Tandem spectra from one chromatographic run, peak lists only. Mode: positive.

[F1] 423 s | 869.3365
m/z,norm. int.
380.093,103
396.109,270
397.083,81
398.143,1000
399.108,127
493.955,73
524.049,70
526.131,82
539.945,66
542.112,66
708.197,65
831.335,96
834.316,66
849.239,132
849.601,129
850.305,173
851.285,243
852.504,118

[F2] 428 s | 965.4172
m/z,norm. int.
412.100,103
473.087,91
476.126,116
486.992,104
492.100,127
493.002,135
494.059,1000
495.080,302
517.977,162
719.344,96
904.520,97
927.426,108
929.385,157
945.455,149
946.472,431
947.138,174
947.412,350
948.356,213

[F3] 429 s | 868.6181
m/z,norm. int.
396.062,385
398.140,1000
469.013,243
493.022,327
496.022,275
525.191,525
526.896,261
678.147,272
722.327,346
751.460,292
821.273,318
832.342,482
833.247,385
849.264,794
849.616,293
850.301,467
851.362,712
866.514,361

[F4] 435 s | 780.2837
m/z,norm. int.
396.128,251
412.010,178
450.011,215
491.996,215
508.064,189
509.963,489
511.051,177
526.132,216
527.050,252
528.012,494
734.480,234
744.215,291
745.348,198
760.328,638
761.217,667
762.271,1000
763.331,454
778.421,456

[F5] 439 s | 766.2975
m/z,norm. int.
395.069,225
398.111,178
412.111,322
413.064,160
414.114,366
415.059,135
469.067,152
511.931,135
515.044,183
694.285,193
704.330,147
729.334,192
730.201,254
731.433,157
746.346,462
747.305,1000
748.289,487
749.218,467

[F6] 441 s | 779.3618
m/z,norm. int.
398.161,1000
398.992,138
412.048,203
413.113,129
446.027,135
510.042,122
525.177,126
526.037,164
527.098,121
735.379,201
742.296,138
743.187,285
743.384,129
744.296,171
759.472,129
760.315,874
761.275,454
762.187,408

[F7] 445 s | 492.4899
m/z,norm. int.
191.890,815
192.923,91
217.891,391
231.883,97
235.844,212
246.903,1000
247.911,171
257.943,114
269.912,297
323.005,211
335.945,258
336.921,167
353.940,284
407.937,386
417.930,203
474.034,838
475.028,223
476.045,205

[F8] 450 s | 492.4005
m/z,norm. int.
191.936,1000
217.882,502
235.875,253
243.894,96
246.906,958
247.926,126
269.941,189
323.022,219
335.957,257
336.927,167
353.930,386
407.975,353
408.988,134
417.974,185
457.985,95
474.027,743
475.005,188
476.060,288

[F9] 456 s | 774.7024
m/z,norm. int.
384.107,111
385.133,92
394.153,124
395.058,71
397.121,79
398.122,605
399.090,169
411.099,77
412.128,915
413.128,686
414.111,1000
415.121,299
430.061,128
524.018,73
640.303,150
755.110,128
756.226,69
757.344,175

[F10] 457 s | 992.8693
m/z,norm. int.
492.055,156
523.042,100
524.041,367
592.998,199
693.080,123
749.162,111
837.238,759
838.233,463
854.288,104
855.274,1000
856.177,456
856.389,95
972.609,98
973.385,175
974.346,224
975.286,172
975.537,112
976.424,111

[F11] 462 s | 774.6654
m/z,norm. int.
260.145,140
380.165,86
384.147,312
385.035,94
386.076,84
398.141,1000
399.092,163
410.067,87
412.138,857
413.143,580
414.103,765
415.098,149
524.041,84
738.138,115
755.301,178
756.297,274
757.364,241
758.300,158

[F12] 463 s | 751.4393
m/z,norm. int.
397.991,306
423.984,306
432.888,669
436.893,530
679.289,333
691.180,265
699.178,250
707.252,466
714.277,300
715.242,413
716.152,307
732.366,1000
732.588,254
733.409,723
734.019,404
734.231,343
734.468,380
735.416,431

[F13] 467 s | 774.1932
m/z,norm. int.
317.005,267
337.995,274
382.187,343
384.114,323
391.989,265
396.114,282
410.136,497
410.998,292
412.056,1000
413.091,493
414.099,542
436.963,990
437.963,312
754.187,649
755.283,477
756.421,677
757.272,477
758.322,346

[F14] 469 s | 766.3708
m/z,norm. int.
351.079,370
380.108,402
396.125,215
397.996,292
398.269,202
412.188,295
414.070,306
417.049,184
437.028,1000
437.928,377
496.988,212
653.332,216
665.262,186
722.408,295
731.354,396
747.324,604
748.340,693
749.355,298

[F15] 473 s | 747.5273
m/z,norm. int.
332.022,164
380.140,302
382.101,241
396.047,220
397.112,165
412.080,1000
413.003,387
414.112,458
612.115,195
704.513,171
710.303,218
711.365,165
712.128,223
728.400,579
729.261,619
729.919,165
730.340,636
731.154,257

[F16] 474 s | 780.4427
m/z,norm. int.
382.112,219
399.174,282
414.164,512
415.152,306
429.166,224
430.181,237
437.004,306
467.058,215
507.063,247
641.113,417
680.116,320
681.163,275
745.427,324
760.216,240
761.441,739
762.330,1000
763.278,678
778.279,298

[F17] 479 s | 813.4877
m/z,norm. int.
332.835,226
411.124,322
424.084,645
469.106,290
480.972,301
526.283,302
527.217,328
528.105,224
670.107,290
680.323,234
748.327,258
751.364,301
769.412,288
776.287,229
794.235,606
794.549,465
795.453,1000
796.403,875

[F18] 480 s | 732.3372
m/z,norm. int.
260.947,387
290.821,235
326.815,270
380.140,634
398.099,406
399.185,208
402.678,234
441.005,308
445.039,210
468.186,247
659.304,218
670.314,315
677.236,279
704.459,232
713.191,511
714.324,876
714.975,575
715.377,1000

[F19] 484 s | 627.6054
m/z,norm. int.
180.990,139
198.994,1000
199.985,130
231.084,68
267.043,91
272.334,67
298.991,85
312.897,65
318.182,99
380.993,63
382.129,107
393.113,231
397.187,81
411.104,172
412.187,95
608.143,161
610.261,94
611.194,103

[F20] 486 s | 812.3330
m/z,norm. int.
318.113,482
335.109,438
380.119,439
381.027,334
398.167,376
462.976,276
468.004,439
497.191,315
499.011,288
674.209,285
732.364,353
764.282,394
776.413,275
792.366,492
793.368,1000
794.273,623
795.181,473
795.412,712

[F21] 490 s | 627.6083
m/z,norm. int.
199.121,613
203.035,411
233.182,474
318.202,455
334.985,513
340.016,365
340.977,387
351.022,425
369.014,589
398.108,375
406.907,365
457.084,396
490.084,553
551.397,377
594.390,370
608.260,1000
609.429,560
610.274,689

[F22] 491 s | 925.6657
m/z,norm. int.
451.102,87
454.103,80
494.026,90
653.382,89
845.617,93
847.591,1000
848.582,487
849.591,150
865.587,497
866.531,324
867.624,100
888.478,103
889.405,98
906.307,176
906.500,106
907.356,122
920.466,83
923.631,114

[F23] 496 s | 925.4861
m/z,norm. int.
454.252,276
465.123,337
481.066,758
494.263,322
495.071,320
845.333,276
846.241,276
847.568,619
848.585,678
864.595,276
889.487,278
905.316,538
905.562,412
906.204,755
906.538,1000
907.099,433
907.446,877
908.362,521

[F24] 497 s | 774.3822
m/z,norm. int.
300.989,433
348.878,460
366.869,429
394.082,610
404.990,389
412.052,415
430.118,350
440.023,303
668.264,369
736.368,312
737.546,368
739.359,490
754.382,431
755.115,595
755.407,1000
756.341,573
757.195,532
758.307,389

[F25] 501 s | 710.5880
m/z,norm. int.
281.046,82
380.131,122
396.124,1000
397.122,215
538.372,188
539.266,54
610.381,170
611.419,85

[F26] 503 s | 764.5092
m/z,norm. int.
380.127,86
384.133,94
394.060,72
398.120,220
399.073,105
412.115,935
413.075,233
414.086,1000
415.115,357
468.219,69
510.142,75
703.245,65
718.470,89
728.374,85
730.454,67
745.278,279
746.339,241
747.284,229

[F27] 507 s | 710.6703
m/z,norm. int.
380.163,117
381.141,75
396.118,1000
397.162,276
538.318,334
539.345,90
610.471,60
692.258,43

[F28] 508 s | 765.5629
m/z,norm. int.
260.161,87
383.011,80
398.126,325
412.104,992
413.116,459
414.134,1000
415.119,423
468.128,135
494.041,156
613.107,83
730.324,77
731.491,75
735.421,73
746.304,327
747.280,317
748.395,268
749.402,84
763.366,103

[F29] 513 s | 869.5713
m/z,norm. int.
380.225,246
395.103,211
396.056,262
397.157,221
398.123,1000
399.134,379
513.104,326
514.162,141
742.522,148
833.377,260
834.312,253
849.281,205
849.555,214
850.335,445
850.626,247
851.497,828
852.555,509
853.429,194

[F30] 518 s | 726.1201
m/z,norm. int.
380.138,211
396.086,151
410.087,155
412.089,297
413.052,164
414.099,265
423.048,137
429.020,165
566.340,721
567.305,416
638.388,1000
639.380,460
689.263,166
690.228,134
706.221,490
707.347,587
708.366,305
709.504,186

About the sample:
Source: Fungi
MS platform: amaZon X
Preparation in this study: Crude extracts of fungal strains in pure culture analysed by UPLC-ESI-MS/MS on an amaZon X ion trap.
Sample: material: crude extract of pure fungal culture; setting: root endosphere isolate; method: UPLC-ESI-MS/MS, amaZon X
Project: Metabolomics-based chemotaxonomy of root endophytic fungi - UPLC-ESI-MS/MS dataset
